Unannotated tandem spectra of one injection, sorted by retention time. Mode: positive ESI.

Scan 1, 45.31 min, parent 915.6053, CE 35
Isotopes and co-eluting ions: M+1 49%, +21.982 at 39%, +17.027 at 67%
strong (>30%): 561.3027 651.1288 753.9637 810.3266 833.7542
medium (5-30%): 335.4046 381.2246 411.1838 475.4218 553.1110 575.3076 619.1025 693.1009 717.2673 725.5004 752.2360 795.4584 807.0357 827.3560 869.6395 871.1492 898.1501

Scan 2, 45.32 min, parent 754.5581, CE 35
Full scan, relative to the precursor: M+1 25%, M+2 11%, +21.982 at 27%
strong (>30%): 553.5181 613.2986 736.3135
medium (5-30%): 313.3837 351.2339 360.2355 371.1196 424.1315 477.2162 484.8497 515.2802 517.1326 592.3454 610.4122 658.4016 662.2718 676.4169 694.3321 718.1444 718.9343 726.9736 744.9468

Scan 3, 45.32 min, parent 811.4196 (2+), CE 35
strong (>30%): 736.5593
medium (5-30%): 665.7906 666.5159 679.8380 680.5569 722.6252 728.1165 737.4060 788.1390 789.0538 793.1933 801.7402 1065.5228 1164.5061 1165.5051 1221.5822 1222.5891
weak (<5%): 723.4383 794.1046 994.5283 1066.5248 1166.5757

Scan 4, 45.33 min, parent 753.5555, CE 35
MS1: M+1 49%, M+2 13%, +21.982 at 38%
strong (>30%): 313.3161 591.3028 675.3641 717.3185 735.3541
medium (5-30%): 362.8466 369.1819 397.0704 405.3412 443.4955 461.3555 477.5601 479.3843 485.1749 497.2353 563.3935 605.6154 633.4706 657.4947 663.6273 699.1451 736.7173

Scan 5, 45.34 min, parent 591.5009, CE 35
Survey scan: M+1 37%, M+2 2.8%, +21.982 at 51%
strong (>30%): 313.3764 335.2804 573.4156
medium (5-30%): 243.2337 317.2445
weak (<5%): 443.0861 499.5156 517.4855 575.0489 576.0685 577.1496

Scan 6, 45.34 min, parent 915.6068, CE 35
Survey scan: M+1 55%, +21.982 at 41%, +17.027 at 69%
strong (>30%): 897.4650
medium (5-30%): 335.4133 363.2330 375.3540 391.3579 412.8585 415.4958 478.3442 564.1140 582.7017 603.6830 676.3024 681.5185 694.1265 715.6465 750.4203 782.3400 784.5809 797.4231 834.5315 874.8657 888.3739

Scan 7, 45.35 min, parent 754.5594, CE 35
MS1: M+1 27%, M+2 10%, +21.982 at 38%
strong (>30%): 501.2275 613.5836 718.0591 736.5040
medium (5-30%): 313.1718 339.1896 406.2274 417.3005 429.0267 480.4717 484.5639 485.5383 486.3124 553.8939 558.2674 563.8706 590.9875 658.5342 676.3790 708.4009 737.7455 739.3812

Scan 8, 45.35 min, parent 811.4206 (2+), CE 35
strong (>30%): 680.0990 736.5782
medium (5-30%): 665.7539 666.5331 681.0318 722.3715 723.1585 737.5042 788.0740 789.1308 793.5336 801.7296 994.4206 1065.5162 1164.5807 1165.5281 1221.5660
weak (<5%): 727.7186 728.4835 1066.4987 1166.5481 1222.6772

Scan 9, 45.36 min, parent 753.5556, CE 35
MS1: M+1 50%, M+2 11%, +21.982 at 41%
strong (>30%): 699.5093 717.4016 735.3988
medium (5-30%): 313.3888 351.2294 370.9147 405.3505 423.9509 437.3276 443.2774 461.3239 477.2411 479.5704 484.6857 497.4576 510.0640 573.3954 591.3897 612.6020 633.3104 643.4544 675.5035

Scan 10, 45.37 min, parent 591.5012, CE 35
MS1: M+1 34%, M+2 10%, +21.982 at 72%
strong (>30%): 313.2853 335.3325 573.3950
medium (5-30%): 243.2865 261.2901 317.3174
weak (<5%): 279.3223 299.2301 443.0154 499.4713 575.0467 576.0695 577.1611

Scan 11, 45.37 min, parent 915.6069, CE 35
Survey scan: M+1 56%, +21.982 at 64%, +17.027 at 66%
strong (>30%): 313.2042 432.4680 465.1632 565.4410 566.8611 574.9229 688.9304 719.7045 749.2544 751.2453 753.4036 761.1047 834.4769 858.3118
medium (5-30%): 436.0146 476.4329 587.0427 637.1273 663.8247 682.3993 740.5560 888.0440

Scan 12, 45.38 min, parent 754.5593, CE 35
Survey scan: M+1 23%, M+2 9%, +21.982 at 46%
strong (>30%): 613.4106
medium (5-30%): 267.1180 355.2188 371.1301 406.4010 477.3706 479.2935 480.5878 484.9963 497.3052 504.2097 534.9725 593.0197 650.5219 676.3739 700.0084 711.1300 723.2922 736.1506 736.8067 737.4714 738.3804

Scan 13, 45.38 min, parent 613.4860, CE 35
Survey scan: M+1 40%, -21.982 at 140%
strong (>30%): 521.4383 595.5187
medium (5-30%): 315.3112 335.2723 337.3625 355.3285 383.3744 448.2968 477.3545 489.4812 503.4199 515.4278 529.2974 539.4488 543.4256 557.5454 577.4034
weak (<5%): 241.2269 281.3287 451.2599 501.5406 531.5049

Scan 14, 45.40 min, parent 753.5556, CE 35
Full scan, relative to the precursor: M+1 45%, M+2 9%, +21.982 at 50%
strong (>30%): 405.2180 479.3353 590.9907 591.6403 675.4551 699.3198 717.4245 735.2896
medium (5-30%): 281.2269 313.2850 315.3687 357.2059 461.2109 484.7689 507.3807 594.7111 605.4228 633.4005 657.0538 709.3406 739.5720 744.4169

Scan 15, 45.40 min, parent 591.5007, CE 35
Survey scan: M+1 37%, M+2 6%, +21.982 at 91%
strong (>30%): 313.3656 335.2816 573.4160
medium (5-30%): 243.2920 261.3037 317.3663
weak (<5%): 173.1893 279.1917 443.1719 499.4163 574.9363 576.0325 577.0789

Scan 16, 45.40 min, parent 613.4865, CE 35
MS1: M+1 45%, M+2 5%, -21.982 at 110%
strong (>30%): 521.4072 595.4107
medium (5-30%): 333.3277 335.3557 337.3855 448.2349 463.4649 475.4262 477.2980 489.4228 503.4761 517.4104 529.3348 539.4373 543.4127 557.4293 559.5390 577.5134
weak (<5%): 325.3607 397.4017 447.4990 511.5119

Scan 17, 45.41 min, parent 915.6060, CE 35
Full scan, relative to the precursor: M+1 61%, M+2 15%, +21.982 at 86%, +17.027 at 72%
strong (>30%): 349.3049 516.4663 708.1873 753.1606 785.4229 802.2205 834.8704 897.2198 898.1725
medium (5-30%): 478.0188 513.3225 559.0938 560.6304 614.6581 635.3831 659.2580 698.0633 735.3322 752.2800 797.4257 870.0128 883.4691

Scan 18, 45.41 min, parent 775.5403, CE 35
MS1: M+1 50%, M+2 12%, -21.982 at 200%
strong (>30%): 613.0070 613.6658 739.5019 757.3671
medium (5-30%): 353.3313 497.3869 610.9725 611.6114 623.4435 687.9206 697.3749 701.9464 703.3886 721.5474 753.5865 758.2084 758.9522
weak (<5%): 335.3181 479.4147 625.4391 631.1752 679.3484

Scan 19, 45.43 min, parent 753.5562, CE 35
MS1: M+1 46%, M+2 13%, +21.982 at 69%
strong (>30%): 313.3106 717.2971 735.3603
medium (5-30%): 317.2595 363.4412 387.4137 405.6603 412.3365 477.5637 479.2523 484.8774 525.3805 573.5209 579.3571 581.4918 591.2632 657.5542 675.2650 699.4703 712.1055 736.6420 739.2321

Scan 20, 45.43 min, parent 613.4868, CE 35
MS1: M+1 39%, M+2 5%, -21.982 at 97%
strong (>30%): 521.4832 595.5630
medium (5-30%): 299.2491 335.3137 337.2639 341.3782 448.2998 475.4083 487.2404 489.5114 491.3517 503.4992 529.4673 539.4848 543.4965 557.3345 577.5172
weak (<5%): 261.2878 333.2953 449.3358 451.3948 515.5630

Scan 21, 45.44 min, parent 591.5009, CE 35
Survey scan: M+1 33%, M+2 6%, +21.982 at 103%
strong (>30%): 313.3076 335.2239 573.3683
medium (5-30%): 243.2766 261.2834 317.3275
weak (<5%): 279.2104 299.2914 442.9758 499.5113 517.4711 575.1214 576.0162

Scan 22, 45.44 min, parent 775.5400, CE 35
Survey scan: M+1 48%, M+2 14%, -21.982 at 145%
strong (>30%): 613.4930 757.2487
medium (5-30%): 313.3434 369.2567 405.1220 497.3246 557.5438 679.5657 696.9292 701.8536 721.5855 739.5782 758.3420
weak (<5%): 461.2137 479.2894 521.7477 551.1674 595.4951 685.5844 697.8365 720.9456 738.9775

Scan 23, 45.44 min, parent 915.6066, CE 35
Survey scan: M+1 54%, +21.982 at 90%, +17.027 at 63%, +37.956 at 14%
strong (>30%): 374.2119 553.2974 557.3428 572.7858 580.7635 587.4526 607.5687 618.4704 652.0932 691.3342 735.8327 745.7493 765.8641 779.3390 833.8706 842.8020 882.7708 897.3067 898.9748
medium (5-30%): 280.3216 496.7343 571.2038

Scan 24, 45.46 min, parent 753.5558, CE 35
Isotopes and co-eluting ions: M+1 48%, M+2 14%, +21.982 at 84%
strong (>30%): 717.4755 735.3463
medium (5-30%): 377.4623 387.4294 405.3299 415.1215 443.5032 461.3792 479.4023 484.9070 573.4388 591.3891 612.3887 633.2617 675.3635 680.9962 698.3625 699.3599 726.1835 728.3920 739.3876 744.4448

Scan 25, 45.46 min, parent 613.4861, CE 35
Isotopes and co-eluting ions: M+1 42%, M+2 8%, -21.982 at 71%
strong (>30%): 521.5160 595.4774
medium (5-30%): 333.2903 335.3055 337.3060 448.3516 451.4203 475.3813 477.4434 489.5840 503.4059 517.4494 529.3806 539.4280 543.5291 557.4166 577.5104
weak (<5%): 199.1858 295.3510 377.3505 383.3356 571.5753

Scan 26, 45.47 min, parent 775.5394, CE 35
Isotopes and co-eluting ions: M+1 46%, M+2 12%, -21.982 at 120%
strong (>30%): 613.5627 757.0462
medium (5-30%): 405.2671 595.5181 611.5444 645.4041 679.4835 697.4800 721.4077 739.4714 757.6880
weak (<5%): 433.1370 443.2725 463.4008 477.3253 496.7996 625.4415 655.3932 661.2053 696.8129 703.4865 745.9680

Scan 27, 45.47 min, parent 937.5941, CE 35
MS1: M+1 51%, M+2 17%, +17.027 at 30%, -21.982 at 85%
strong (>30%): 659.4070 681.3435
medium (5-30%): 497.3353 519.3519 660.4941 682.4711 775.4777
weak (<5%): 347.2821 405.1059 776.5483

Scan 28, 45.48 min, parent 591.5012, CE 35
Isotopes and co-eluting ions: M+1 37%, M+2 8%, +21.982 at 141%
strong (>30%): 313.3544 335.2295 573.3711
medium (5-30%): 243.2610 261.3206 317.2863
weak (<5%): 279.2363 299.2242 499.3360 575.0524 576.0289

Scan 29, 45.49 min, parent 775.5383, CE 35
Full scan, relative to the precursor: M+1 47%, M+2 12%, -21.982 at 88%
strong (>30%): 613.4573 757.3390
medium (5-30%): 335.3145 405.0969 479.2275 611.5267 645.3669 655.5380 697.3505 703.5291 721.3692 739.5109
weak (<5%): 443.2692 469.5380 497.3606 531.6218 557.5065 595.3803 667.2443 679.6226 685.6605 702.0010

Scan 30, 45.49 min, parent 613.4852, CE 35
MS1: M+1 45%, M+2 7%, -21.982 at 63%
strong (>30%): 521.4474 539.4655 595.4617
medium (5-30%): 241.1605 327.2685 333.3704 335.3591 337.3251 341.2521 448.2319 475.4667 489.3727 491.5223 503.5125 515.3058 517.4503 529.3021 531.4268 543.4306 557.4371 559.5314 577.5363

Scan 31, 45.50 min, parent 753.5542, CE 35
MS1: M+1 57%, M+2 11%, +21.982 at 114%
strong (>30%): 675.3627 699.4966 717.5113 735.2078
medium (5-30%): 269.0019 313.3122 369.1384 405.3496 425.3218 428.2177 461.2747 479.6899 484.4672 501.2075 573.3676 591.3798 615.4741 633.4809 657.4051 681.6403 736.4673 739.1529

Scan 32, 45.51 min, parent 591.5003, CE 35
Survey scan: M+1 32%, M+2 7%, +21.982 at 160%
strong (>30%): 313.2481 335.3655 573.5168
medium (5-30%): 261.1981 317.2941 572.8710
weak (<5%): 279.2921 299.2924 443.0862 499.4830 517.6085 575.0297 575.9831 577.0190

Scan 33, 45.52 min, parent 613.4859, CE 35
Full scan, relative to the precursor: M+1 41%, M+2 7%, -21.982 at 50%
strong (>30%): 521.5240 595.4362
medium (5-30%): 333.3763 335.3231 337.2747 341.2388 448.3005 489.4264 503.4476 517.4798 529.3683 531.4363 539.5322 543.4011 557.4777 559.5057 577.3970
weak (<5%): 213.1725 369.3891 411.2811 451.3403 477.2736

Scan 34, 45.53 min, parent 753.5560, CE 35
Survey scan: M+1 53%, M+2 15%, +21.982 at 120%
strong (>30%): 675.4562 735.3946
medium (5-30%): 313.2956 365.2876 371.1356 387.3734 405.3905 423.4482 443.4689 461.3151 477.2969 485.0747 497.3381 563.0777 615.4286 657.6074 699.4704 709.3264 717.2993 721.1965 736.1207 739.2227

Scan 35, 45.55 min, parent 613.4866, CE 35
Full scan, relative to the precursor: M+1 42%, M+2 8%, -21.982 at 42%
strong (>30%): 521.3992 595.4730
medium (5-30%): 333.3416 335.2931 337.2115 448.1800 475.3798 489.5032 503.3262 515.4203 517.4422 539.5325 543.3250 557.3623 577.5349
weak (<5%): 261.2445 317.3575 341.3513 383.4066 491.5115 531.4814 559.5159

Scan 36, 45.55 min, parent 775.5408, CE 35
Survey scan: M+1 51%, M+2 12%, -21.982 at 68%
strong (>30%): 613.5308 757.3349
medium (5-30%): 405.3343 697.3187 703.5047 721.4678 739.3632
weak (<5%): 333.3250 351.1905 369.3064 386.9710 418.0414 443.2277 461.2822 479.1575 529.5695 585.5056 611.6474 667.6333 695.5629 702.0026

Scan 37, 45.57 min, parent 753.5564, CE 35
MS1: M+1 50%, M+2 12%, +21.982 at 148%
strong (>30%): 699.4308 717.4346 735.3564
medium (5-30%): 286.7172 313.1523 335.2893 351.2615 405.4023 443.4562 461.3170 479.4422 485.2715 488.4451 497.2631 553.4766 591.1383 592.0314 603.7305 612.5616 657.5090 675.3327 738.7271

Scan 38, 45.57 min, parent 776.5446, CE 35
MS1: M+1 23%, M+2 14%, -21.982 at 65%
strong (>30%): 281.1473 488.2631 613.4398 614.4930 740.5809 758.4122
medium (5-30%): 267.0970 325.2398 341.0724 355.0819 371.0740 428.9509 444.9647 479.2165 502.9734 635.3014 645.2509 656.3998 701.9907 722.5573 739.5100 757.5369

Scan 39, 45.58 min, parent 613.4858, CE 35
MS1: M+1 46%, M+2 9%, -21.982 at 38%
strong (>30%): 521.4058 595.5178
medium (5-30%): 241.1744 259.3115 333.1913 335.2759 337.3898 397.3774 489.3947 503.4382 529.3801 539.4025 543.4423 557.5167 577.4082
weak (<5%): 261.2120 351.3437 475.4432 501.5238 515.4949 517.4097 571.3089

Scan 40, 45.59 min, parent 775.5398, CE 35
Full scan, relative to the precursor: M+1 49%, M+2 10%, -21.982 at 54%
strong (>30%): 613.5668 757.4550
medium (5-30%): 405.1149 611.2084 655.4517 697.4816 701.8292 703.5451 721.3115 739.5668
weak (<5%): 335.2200 345.1655 443.2512 479.2238 577.1956 595.5556 612.3787 679.3263 685.4894 696.7159 743.5001 756.8160

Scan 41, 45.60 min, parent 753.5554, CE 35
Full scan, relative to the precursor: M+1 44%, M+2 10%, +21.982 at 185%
strong (>30%): 735.3785
medium (5-30%): 313.2147 356.8354 405.1839 443.3110 461.2778 479.2306 485.1805 488.7817 591.4849 612.2874 615.6159 633.4579 635.8379 657.2375 675.2999 681.3822 699.4456 706.5992 717.5070 736.4716 739.2119

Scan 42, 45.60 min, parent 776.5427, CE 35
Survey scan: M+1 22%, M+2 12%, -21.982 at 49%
strong (>30%): 488.3757 502.9104 613.4819 614.5718 740.2122 758.3640
medium (5-30%): 281.1646 355.1154 370.8209 428.9846 444.8674 612.7822 625.6038 656.1448 685.5468 692.6966 704.4971 721.8996 722.6505 739.5377 740.8272 757.3080

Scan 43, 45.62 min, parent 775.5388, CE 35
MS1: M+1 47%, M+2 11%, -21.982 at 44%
strong (>30%): 613.5089 757.2728
medium (5-30%): 405.1997 697.4510 703.4958 721.4922 739.5249
weak (<5%): 351.3126 387.1619 433.4842 461.1094 479.3055 497.1819 531.4681 567.4012 593.5571 595.3764 611.6869 619.1935 637.5186 655.3810 679.4620

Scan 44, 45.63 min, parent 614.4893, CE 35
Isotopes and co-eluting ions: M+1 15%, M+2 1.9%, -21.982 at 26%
strong (>30%): 521.4319 595.4648 596.4811
medium (5-30%): 333.3106 335.3400 337.3450 355.4354 475.2341 489.4313 503.4347 504.4175 517.3318 522.4506 529.4228 531.4919 539.3953 540.4894 543.3803 557.4922 559.4918 577.4359
weak (<5%): 327.3115

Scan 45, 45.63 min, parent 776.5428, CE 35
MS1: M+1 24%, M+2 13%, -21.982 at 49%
strong (>30%): 281.0694 488.3234 502.8552 613.4825 614.5147 740.4047 758.3402
medium (5-30%): 267.0522 296.9568 317.2678 335.2066 341.0853 355.0139 370.9822 429.0765 444.9332 626.6303 655.4330 701.9176 739.5350 757.3870 759.3577

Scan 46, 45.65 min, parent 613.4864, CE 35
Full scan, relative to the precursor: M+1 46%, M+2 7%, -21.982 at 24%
strong (>30%): 521.5207 539.4484 595.5208
medium (5-30%): 261.3049 333.3345 335.3499 337.3051 351.3535 397.4037 475.3585 489.3618 503.4296 515.5301 517.4621 529.5229 531.5344 543.5047 557.3942 577.4323
weak (<5%): 339.3375 355.3931 477.3506

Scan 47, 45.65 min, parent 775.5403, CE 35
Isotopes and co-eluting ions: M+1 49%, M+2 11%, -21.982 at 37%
strong (>30%): 613.5550 757.4493
medium (5-30%): 655.2180 697.3268 703.4420 721.4688 739.6257 756.7195
weak (<5%): 327.2520 335.1542 405.2072 443.3123 461.3467 479.1843 497.3253 595.5571 601.5269 611.4464 667.7689 679.3653 701.8161 738.9665

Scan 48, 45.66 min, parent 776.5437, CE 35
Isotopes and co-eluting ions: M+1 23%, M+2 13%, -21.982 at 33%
strong (>30%): 281.0859 488.3943 502.9223 613.5182 614.5311 740.4991 758.2067
medium (5-30%): 341.0023 354.9632 370.9005 429.0958 444.5123 445.1381 519.0698 611.6649 625.7084 645.9818 680.5189 701.9389 712.2783 722.5037 739.3854

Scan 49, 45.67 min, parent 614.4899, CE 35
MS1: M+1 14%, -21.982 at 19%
strong (>30%): 521.4615 539.4389 595.4554 596.4962
medium (5-30%): 333.3492 335.4104 337.2894 341.4222 355.2759 475.4529 489.4700 503.3470 504.4040 515.3093 517.4246 522.4125 529.4462 540.4732 543.4428 557.4318 571.4919 577.4195

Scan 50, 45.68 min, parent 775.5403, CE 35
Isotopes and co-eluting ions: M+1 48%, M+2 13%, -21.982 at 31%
strong (>30%): 613.4682 757.4164
medium (5-30%): 405.1283 611.4235 697.2796 703.4579 721.4811 739.3869
weak (<5%): 443.3547 479.4184 497.2104 539.2401 595.4825 625.5354 637.4851 641.6364 645.2265 655.4447 667.6047 679.5245 683.4526 756.7429

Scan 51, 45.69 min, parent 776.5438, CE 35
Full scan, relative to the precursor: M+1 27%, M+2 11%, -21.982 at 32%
strong (>30%): 488.2722 613.4954 614.5270 740.5612 758.3657
medium (5-30%): 266.9803 280.9407 317.3068 341.0039 354.9592 370.9273 405.2607 429.0297 502.8112 596.5213 645.7865 679.2114 702.0226 704.3173 722.4394 739.6912 757.4557

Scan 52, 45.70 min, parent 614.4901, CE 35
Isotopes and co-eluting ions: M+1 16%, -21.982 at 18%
strong (>30%): 521.3915 595.4456 596.5685
medium (5-30%): 335.3621 337.3593 341.3296 355.2823 433.4317 475.5193 487.4132 489.3745 503.3734 504.5331 517.4594 522.3730 529.4400 539.4639 540.4042 543.3376 557.3434 571.4678 577.4529

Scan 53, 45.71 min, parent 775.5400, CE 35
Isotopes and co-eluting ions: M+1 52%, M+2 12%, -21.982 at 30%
strong (>30%): 613.5364 757.3690
medium (5-30%): 335.2918 679.4295 697.3146 703.3799 721.4334 739.5546
weak (<5%): 405.3445 461.3454 479.4278 497.3270 595.3093 611.4179 637.6110 655.3135 701.9601 738.9056

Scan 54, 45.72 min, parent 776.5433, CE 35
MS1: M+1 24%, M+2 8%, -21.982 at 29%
strong (>30%): 488.3221 502.8823 613.4354 614.4706 740.4240
medium (5-30%): 281.2075 317.1032 355.0665 370.9808 429.0033 444.6838 595.6130 596.5720 612.7177 646.2418 680.6495 693.9088 698.3945 722.5487 739.3907 757.2906 758.2702

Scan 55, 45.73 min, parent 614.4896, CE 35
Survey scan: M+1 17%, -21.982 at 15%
strong (>30%): 521.3884 539.4658 595.4241 596.4471
medium (5-30%): 213.2132 333.2594 335.3578 337.3071 433.3782 475.5020 489.4742 503.3887 504.4664 517.4736 522.5817 529.4686 540.4323 543.3579 557.5005 577.5487
weak (<5%): 261.2233 421.3688

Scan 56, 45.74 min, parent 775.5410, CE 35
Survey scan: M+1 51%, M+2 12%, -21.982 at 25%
strong (>30%): 613.5080 757.3007
medium (5-30%): 611.5991 697.3793 721.4861 739.3587
weak (<5%): 335.3205 405.3599 443.2769 479.1908 539.5442 595.5005 625.2366 637.5048 655.3123 679.5851 693.5406 703.6110

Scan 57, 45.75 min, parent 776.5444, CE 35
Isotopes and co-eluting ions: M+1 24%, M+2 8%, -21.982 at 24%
strong (>30%): 488.2660 613.4156 614.6092 758.4185
medium (5-30%): 281.1042 371.1129 428.9843 444.9687 489.0555 502.8533 611.4507 679.5842 702.1124 702.8058 704.6039 722.4953 739.4136 740.4483 757.4193
weak (<5%): 267.2245 521.4794 596.5727

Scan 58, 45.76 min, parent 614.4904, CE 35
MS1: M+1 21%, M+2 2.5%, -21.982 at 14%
strong (>30%): 521.4579 595.4389 596.4404
medium (5-30%): 323.1396 333.3219 335.3203 337.3625 475.4201 489.2902 503.4611 504.4650 517.3892 522.5541 529.3925 539.4238 540.4585 543.4158 557.4643 559.4993 577.4156
weak (<5%): 241.2641 341.2455

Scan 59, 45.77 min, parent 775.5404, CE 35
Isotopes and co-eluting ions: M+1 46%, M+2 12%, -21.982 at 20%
strong (>30%): 613.5558 757.4897
medium (5-30%): 405.2189 479.2016 697.3912 703.6245 721.4183 739.4865 756.8204
weak (<5%): 335.2946 351.3214 369.3594 443.2332 461.4205 497.0920 595.4717 611.4667 625.6993 637.5467 655.4572 679.5096 701.8671

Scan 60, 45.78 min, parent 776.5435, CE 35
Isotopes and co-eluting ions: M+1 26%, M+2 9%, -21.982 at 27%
strong (>30%): 488.3289 613.5335 614.5145 740.4647 758.3680
medium (5-30%): 281.1660 317.2591 370.8927 428.9698 444.8842 502.8788 612.7861 625.3936 626.6979 635.4096 655.4418 701.7834 722.2708 739.4084 757.3301
weak (<5%): 558.3109 721.3931

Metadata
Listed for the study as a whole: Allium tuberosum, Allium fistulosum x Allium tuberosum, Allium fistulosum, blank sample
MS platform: LTQ-FT (Thermo Fisher Scientific)
This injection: cultivar: Nakamidori; organism: Allium fistulosum x Allium tuberosum; tissue: leaf
Data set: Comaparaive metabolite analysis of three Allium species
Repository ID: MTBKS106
